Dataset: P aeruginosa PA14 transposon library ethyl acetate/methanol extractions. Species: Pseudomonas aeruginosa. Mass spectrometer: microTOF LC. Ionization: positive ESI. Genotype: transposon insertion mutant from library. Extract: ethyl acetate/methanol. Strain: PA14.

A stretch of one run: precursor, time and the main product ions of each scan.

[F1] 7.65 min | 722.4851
328.098:48 383.140:61 439.206:215 440.206:59 495.267:488 496.271:226 551.328:309 552.338:85 607.391:383 608.401:183 663.460:131 664.464:88 685.439:999 686.438:208

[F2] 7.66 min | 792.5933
88.031:63 129.900:50 130.157:999 131.160:157 227.205:87 334.234:52 496.301:50 498.272:66 534.374:71 551.349:60 607.368:71 609.386:73 685.437:139 789.385:50

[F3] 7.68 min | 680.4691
383.147:254 439.203:558 440.205:209 495.265:999 496.258:350 497.278:88 551.330:812 552.328:244 599.298:76 607.389:632 608.396:192 631.393:76 663.448:206 664.452:79

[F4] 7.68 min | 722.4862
129.987:39 166.090:37 383.133:57 439.204:107 440.210:43 495.272:205 496.272:82 551.328:231 552.341:36 607.393:181 663.454:43 685.441:999 685.796:34 686.436:133

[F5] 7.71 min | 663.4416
251.050:88 270.145:82 327.088:79 383.138:291 439.202:240 440.204:121 495.265:999 496.266:267 551.324:625 552.318:407 553.339:194 607.381:282 608.394:152 661.450:216

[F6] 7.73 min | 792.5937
125.092:45 127.124:91 130.159:999 131.159:184 132.108:60 134.098:79 226.945:74 239.244:62 265.970:50 366.900:57 439.206:48 440.195:100 686.481:108 751.458:60

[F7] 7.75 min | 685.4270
312.186:22 313.185:26 355.067:17 398.298:19 496.256:30 497.275:52 513.362:22 552.324:21 553.332:15 569.860:18 617.501:33 661.957:21 664.435:18 685.428:999

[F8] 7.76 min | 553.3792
263.193:38 312.181:28 313.180:999 314.182:117 315.173:35 550.623:166 551.623:134 553.386:106

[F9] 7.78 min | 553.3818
263.193:64 312.162:25 313.178:999 314.181:144 315.174:44 550.620:95 551.622:50 553.379:183

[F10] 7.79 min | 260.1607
144.044:39 146.059:74 147.062:82 148.073:46 156.082:34 162.047:57 173.069:25 175.059:376 176.061:69 186.057:64 188.073:79 189.073:54 260.162:999

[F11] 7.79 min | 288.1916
146.059:89 147.059:102 159.069:148 174.056:94 175.062:441 176.063:96 186.051:561 187.056:102 188.065:89 189.072:90 202.082:98 214.087:87 286.180:848 288.193:999

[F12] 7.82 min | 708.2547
315.051:61 317.032:136 383.077:95 385.079:65 433.112:124 651.198:186 652.198:110 653.202:66 667.234:999 668.235:458 669.231:555 670.222:208 671.212:81 685.237:76

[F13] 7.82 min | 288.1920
146.055:62 147.067:100 168.075:44 173.078:43 175.064:307 176.067:67 184.073:38 186.053:340 188.067:126 198.092:48 200.068:83 201.085:45 286.179:496 288.194:999

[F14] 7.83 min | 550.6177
194.161:53 243.949:58 298.335:80 313.173:248 314.177:42 380.165:44 507.313:55 535.297:42 547.360:47 547.482:44 550.623:999

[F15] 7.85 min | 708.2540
333.066:70 383.086:121 415.105:90 421.079:68 433.122:107 651.202:130 652.209:80 653.206:97 667.236:999 667.727:62 668.234:250 669.229:370 670.237:87 685.260:79

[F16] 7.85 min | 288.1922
119.070:44 146.054:76 147.065:161 159.068:83 161.036:45 175.065:365 176.060:41 186.054:414 187.059:109 188.072:70 201.071:57 202.085:50 286.180:439 288.196:999

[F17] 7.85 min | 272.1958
146.057:60 159.069:170 160.067:60 169.077:80 172.077:91 173.079:53 175.064:71 176.069:66 184.073:195 185.090:164 186.055:46 198.090:243 270.183:305 272.197:999

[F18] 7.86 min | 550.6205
161.133:102 204.092:51 262.138:75 268.161:78 270.186:70 286.180:97 298.346:189 313.178:167 366.132:54 379.162:57 548.805:75 550.625:999

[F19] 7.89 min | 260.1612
116.051:72 130.059:95 146.061:167 147.072:76 149.076:70 159.064:205 162.055:85 172.066:78 175.062:999 184.075:66 186.057:245 188.071:337 189.072:97 206.229:78

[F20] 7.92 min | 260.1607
104.046:150 146.057:343 147.074:75 158.053:68 159.069:109 162.049:123 172.070:73 175.063:999 176.063:311 177.061:86 187.058:86 188.068:89 202.084:113 258.156:70

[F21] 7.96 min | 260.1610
133.048:32 146.053:50 147.065:216 159.059:46 160.066:32 161.043:34 173.078:27 175.060:384 176.063:60 184.073:38 186.055:76 188.068:148 203.090:35 260.163:999

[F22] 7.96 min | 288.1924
94.063:35 147.062:83 159.063:60 172.068:42 174.053:129 175.059:292 176.054:39 186.052:304 188.066:159 200.077:33 201.076:47 244.207:34 286.179:506 288.193:999

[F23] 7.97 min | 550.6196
110.099:130 155.081:102 177.160:106 198.089:77 247.947:88 249.183:98 270.971:151 296.335:95 298.340:179 299.070:81 547.327:137 548.352:120 548.815:172 550.622:999

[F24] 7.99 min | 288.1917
146.059:79 147.064:58 160.066:39 172.074:55 175.063:290 183.072:24 186.057:206 188.069:52 189.072:59 198.099:23 202.081:45 216.101:32 286.180:341 288.194:999

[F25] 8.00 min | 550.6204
122.101:130 181.119:126 271.182:103 285.290:92 298.347:214 314.195:77 325.227:115 355.200:149 359.139:103 379.173:111 492.155:103 523.493:88 547.421:92 550.627:999

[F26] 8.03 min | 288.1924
146.060:141 147.069:193 159.066:169 174.053:139 175.065:999 177.077:97 186.056:637 188.073:382 200.077:92 202.085:107 208.165:79 214.086:92 224.991:84 286.182:877

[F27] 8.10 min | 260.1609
107.071:109 118.064:80 129.051:97 145.058:94 146.061:165 147.068:489 175.063:999 176.067:177 186.055:253 187.085:100 188.069:271 189.074:162 202.076:80 248.120:83

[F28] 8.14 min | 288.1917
130.066:70 142.064:76 146.057:59 147.064:140 159.069:124 175.063:787 183.167:59 186.056:476 187.059:68 188.066:362 200.074:79 202.092:107 268.262:61 286.183:999

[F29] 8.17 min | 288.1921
118.050:152 146.057:164 147.063:152 159.073:148 174.056:218 175.061:929 176.068:423 186.055:670 188.066:456 198.099:156 202.075:279 214.978:140 259.143:136 286.179:999

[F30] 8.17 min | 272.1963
131.049:109 147.068:138 158.201:133 159.069:999 160.071:138 168.076:105 172.074:828 175.065:200 177.051:162 184.077:195 185.083:338 186.088:171 198.090:162 270.189:580

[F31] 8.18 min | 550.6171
133.100:353 223.148:294 236.982:485 286.206:500 296.323:514 298.346:999 299.348:588

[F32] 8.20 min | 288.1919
145.081:80 146.059:220 147.073:99 159.065:113 174.053:69 175.062:576 176.068:191 186.054:934 187.060:124 188.070:188 189.072:126 202.092:71 215.100:90 286.181:999

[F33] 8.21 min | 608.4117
73.032:906 128.140:843 267.000:624 355.075:718 419.985:624 437.231:999 567.462:968 605.393:500 605.963:906

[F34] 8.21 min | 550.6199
129.986:84 189.177:94 211.183:94 286.185:81 298.348:282 299.348:81 366.754:68 484.311:101 510.465:88 550.627:999

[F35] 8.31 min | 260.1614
133.049:29 146.062:53 147.066:92 158.065:30 159.068:32 172.074:33 175.060:443 176.063:62 186.061:132 188.067:72 200.102:41 201.079:33 258.150:46 260.164:999

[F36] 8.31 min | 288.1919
120.878:109 125.998:103 142.071:93 146.057:270 174.063:109 175.060:630 176.060:116 186.053:999 187.055:177 188.069:408 189.070:128 202.084:116 214.091:135 286.180:748

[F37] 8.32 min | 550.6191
223.062:73 247.206:131 298.339:47 299.361:113 300.363:128 373.214:98 482.250:128 494.221:80 550.623:999

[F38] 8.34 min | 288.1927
146.060:78 147.066:134 148.059:60 174.049:62 175.060:439 176.067:55 183.072:42 186.052:310 187.060:58 188.065:42 189.080:45 200.072:57 286.179:638 288.194:999

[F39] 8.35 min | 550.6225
249.848:71 286.173:54 299.364:114 391.307:52 449.442:62 465.268:50 503.388:50 547.340:45 550.629:999

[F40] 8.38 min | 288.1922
104.045:46 131.072:57 132.043:45 159.070:43 166.065:50 174.056:90 175.062:561 186.054:413 188.064:107 198.093:59 200.070:127 202.086:86 286.182:481 288.196:999

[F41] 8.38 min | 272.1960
159.065:156 168.108:47 172.081:93 173.078:70 175.063:37 184.074:259 185.081:194 187.092:34 198.099:46 199.096:43 201.079:44 226.157:38 270.189:159 272.200:999

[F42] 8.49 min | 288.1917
130.066:100 146.061:184 147.069:131 159.066:296 160.075:117 171.064:65 175.061:490 184.070:102 186.057:682 188.066:304 189.074:85 198.096:67 239.155:69 286.182:999

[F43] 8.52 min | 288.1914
130.066:44 146.060:121 159.065:75 160.069:44 162.051:52 172.082:93 175.062:285 176.067:85 186.056:351 188.068:97 190.151:59 203.091:67 286.180:306 288.195:999

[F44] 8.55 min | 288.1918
70.062:69 146.057:82 147.068:72 165.975:67 175.063:999 177.068:72 184.074:90 185.087:110 186.056:451 188.065:113 198.090:79 202.085:69 268.220:82 286.178:922
